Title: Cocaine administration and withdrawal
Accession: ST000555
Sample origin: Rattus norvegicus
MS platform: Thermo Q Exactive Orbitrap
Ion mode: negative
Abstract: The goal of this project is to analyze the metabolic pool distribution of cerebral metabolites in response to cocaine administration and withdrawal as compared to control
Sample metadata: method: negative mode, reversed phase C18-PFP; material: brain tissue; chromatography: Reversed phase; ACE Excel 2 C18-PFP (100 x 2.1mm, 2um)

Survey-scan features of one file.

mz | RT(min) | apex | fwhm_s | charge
162.1 | 2.20 | 6.3e3 | 2 | -
926.5 | 2.21 | 1.7e4 | 2 | -
724.2 | 2.21 | 1.5e4 | 3 | 1
655.1 | 2.21 | 1.0e4 | 4 | 1
281.2 | 2.21 | 1.0e4 | 2 | 1
609.9 | 2.21 | 9.0e3 | 5 | -
876.4 | 2.21 | 8.8e3 | 3 | -
675.1 | 2.21 | 7.7e3 | 3 | 1
370.2 | 2.21 | 7.2e3 | 2 | -
837.5 | 2.21 | 7.0e3 | 4 | -
336.2 | 2.21 | 6.1e3 | 2 | -
533.7 | 2.21 | 6.0e3 | 3 | -
261.2 | 2.21 | 6.0e3 | 3 | -
376.2 | 2.21 | 5.8e3 | 2 | -
727.3 | 2.21 | 5.7e3 | 7 | -
258.1 | 2.22 | 3.4e4 | 2 | 1
420.2 | 2.22 | 2.7e4 | 2 | 1
458.1 | 2.22 | 2.0e4 | 2 | 1
260.2 | 2.22 | 1.8e4 | 2 | -
445.2 | 2.22 | 1.8e4 | 3 | 1
330.2 | 2.22 | 1.5e4 | 3 | 1
328.2 | 2.22 | 1.1e4 | 2 | -
861.3 | 2.22 | 1.0e4 | 4 | -
265.2 | 2.22 | 7.8e3 | 3 | -
653.3 | 2.22 | 7.5e3 | 4 | -
779.5 | 2.22 | 6.1e3 | 2 | -
527.1 | 2.22 | 5.9e3 | 4 | -
680.0 | 2.22 | 5.9e3 | 7 | -
276.1 | 2.23 | 1.4e4 | 2 | 1
288.1 | 2.23 | 9.5e3 | 2 | -
830.1 | 2.23 | 8.4e3 | 2 | 1
904.8 | 2.23 | 6.3e3 | 2 | -
297.1 | 2.23 | 1.5e4 | 2 | -
654.0 | 2.24 | 1.6e4 | 2 | -
454.1 | 2.24 | 8.6e3 | 2 | -
582.3 | 2.24 | 6.7e3 | 3 | 1
651.0 | 2.25 | 1.4e4 | 2 | -
735.2 | 2.25 | 1.1e4 | 1 | 1
378.2 | 2.25 | 9.3e3 | 3 | -
773.2 | 2.25 | 8.3e3 | 3 | 1
